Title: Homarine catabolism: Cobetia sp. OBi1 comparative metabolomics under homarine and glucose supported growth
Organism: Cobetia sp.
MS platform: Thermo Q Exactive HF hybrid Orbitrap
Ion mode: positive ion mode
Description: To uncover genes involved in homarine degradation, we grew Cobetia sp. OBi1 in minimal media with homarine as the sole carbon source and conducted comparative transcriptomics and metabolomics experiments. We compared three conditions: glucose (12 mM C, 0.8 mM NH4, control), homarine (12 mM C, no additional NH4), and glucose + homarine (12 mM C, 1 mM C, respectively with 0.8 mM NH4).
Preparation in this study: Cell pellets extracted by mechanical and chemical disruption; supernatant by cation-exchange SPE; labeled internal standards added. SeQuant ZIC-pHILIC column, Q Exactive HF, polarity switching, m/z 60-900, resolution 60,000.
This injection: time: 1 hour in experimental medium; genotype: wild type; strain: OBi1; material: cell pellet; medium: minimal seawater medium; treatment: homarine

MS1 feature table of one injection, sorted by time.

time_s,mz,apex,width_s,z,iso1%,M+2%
624,341.104,5.7e4,39,-,-,-
624,279.101,5.0e4,11,-,-,-
624,149.014,3.8e4,72,-,-,-
624,313.996,3.2e4,32,-,-,-
624,208.935,2.0e4,26,-,-,-
624,140.959,1.8e4,31,-,-,-
624,200.968,1.7e4,23,-,-,-
624,333.086,1.1e4,11,-,-,-
624,106.972,9.1e3,19,-,-,-
624,222.950,8.6e3,19,-,-,-
624,175.054,7.2e3,14,-,-,-
625,218.103,9.7e3,11,-,-,-
625,493.777,9.1e3,11,-,-,-
625,257.153,7.9e3,14,-,-,-
625,263.074,7.9e3,7,-,-,-
625,275.091,7.0e3,22,-,-,-
626,345.046,1.2e4,11,-,-,-
627,319.161,1.5e4,11,-,-,-
627,165.051,1.3e4,24,-,-,-
627,429.016,1.1e4,42,-,-,-
627,391.961,1.1e4,27,-,-,-
627,456.883,9.0e3,27,-,-,-
627,300.977,9.0e3,16,-,-,-
627,396.916,8.9e3,22,-,-,-
627,286.249,6.9e3,5,-,-,-
627,302.306,6.9e3,13,-,-,-
628,203.139,6.4e4,13,-,-,-
628,203.053,6.0e4,31,-,-,-
628,260.161,5.6e4,15,1,11,-
628,62.982,4.3e4,25,-,-,-
628,272.970,3.9e4,32,-,-,-
628,186.953,3.4e4,22,-,-,-
628,365.105,3.2e4,45,-,-,-
628,400.888,2.9e4,30,1,23,-
628,323.065,2.6e4,12,-,-,-
628,306.166,1.9e4,11,-,-,-
628,218.936,1.7e4,29,-,-,-
628,178.058,1.5e4,17,-,-,-
628,243.098,1.3e4,7,-,-,-
628,177.087,1.1e4,13,-,-,-
628,210.930,9.7e3,27,-,-,-
628,138.969,9.2e3,31,-,-,-
628,141.955,8.7e3,23,-,-,-
628,288.944,7.8e3,5,-,-,-
629,278.903,3.0e4,23,-,-,-
629,144.928,2.7e4,21,-,-,-
629,106.053,2.4e4,11,-,-,-
629,107.967,1.9e4,26,-,-,-
629,312.041,1.8e4,35,-,-,-
629,122.006,1.4e4,32,-,-,-
629,469.938,1.4e4,31,-,-,-
629,552.871,1.4e4,20,-,-,-
629,184.046,1.3e4,26,-,-,-
629,158.986,1.2e4,15,-,-,-
629,316.188,9.3e3,29,-,-,-
629,268.154,8.9e3,26,-,-,-
629,230.916,8.8e3,23,-,-,-
629,148.034,7.6e3,22,-,-,-
630,335.978,2.0e4,31,-,-,-
630,214.984,1.9e4,19,-,-,-
630,294.952,1.7e4,30,-,-,-
630,474.894,1.6e4,30,-,-,-
630,278.995,1.4e4,20,-,-,-
630,141.983,1.3e4,37,-,-,-
630,478.865,1.2e4,28,-,-,-
630,356.881,1.2e4,19,-,-,-
630,202.964,8.7e3,16,-,-,-
630,250.942,8.4e3,27,-,-,-
630,382.877,7.9e3,16,-,-,-
631,179.056,2.8e4,10,-,-,-
631,188.948,1.3e4,25,-,-,-
631,201.038,1.2e4,9,-,-,-
631,112.095,9.9e3,40,-,-,-
632,78.956,1.6e4,17,-,-,-
632,261.058,1.1e4,7,-,-,-
632,165.071,1.1e4,30,-,-,-
633,79.990,9.1e3,23,-,-,-
633,116.144,6.9e3,11,-,-,-
634,329.025,3.4e4,6,-,-,-
634,374.099,1.0e4,10,-,-,-
634,370.963,7.4e3,6,-,-,-
635,603.112,2.2e4,4,-,-,-
635,288.069,2.0e4,9,-,-,-
635,524.138,1.3e4,4,-,-,-
636,174.087,6.3e4,20,-,-,-
636,248.076,2.4e4,10,-,-,-
636,541.049,1.5e4,6,-,-,-
636,597.103,1.4e4,5,-,-,-
636,312.117,1.3e4,17,-,-,-
636,229.199,1.2e4,41,-,-,-
636,171.186,1.0e4,36,-,-,-
636,456.027,1.0e4,23,-,-,-
636,274.176,7.4e3,8,-,-,-
637,849.203,2.3e4,5,-,-,-
637,310.044,1.3e4,7,-,-,-
637,266.087,1.2e4,10,-,-,-
637,360.150,1.1e4,38,-,-,-
637,107.045,9.5e3,34,-,-,-
638,352.117,4.7e4,13,-,-,-
638,176.092,3.0e4,27,-,-,-
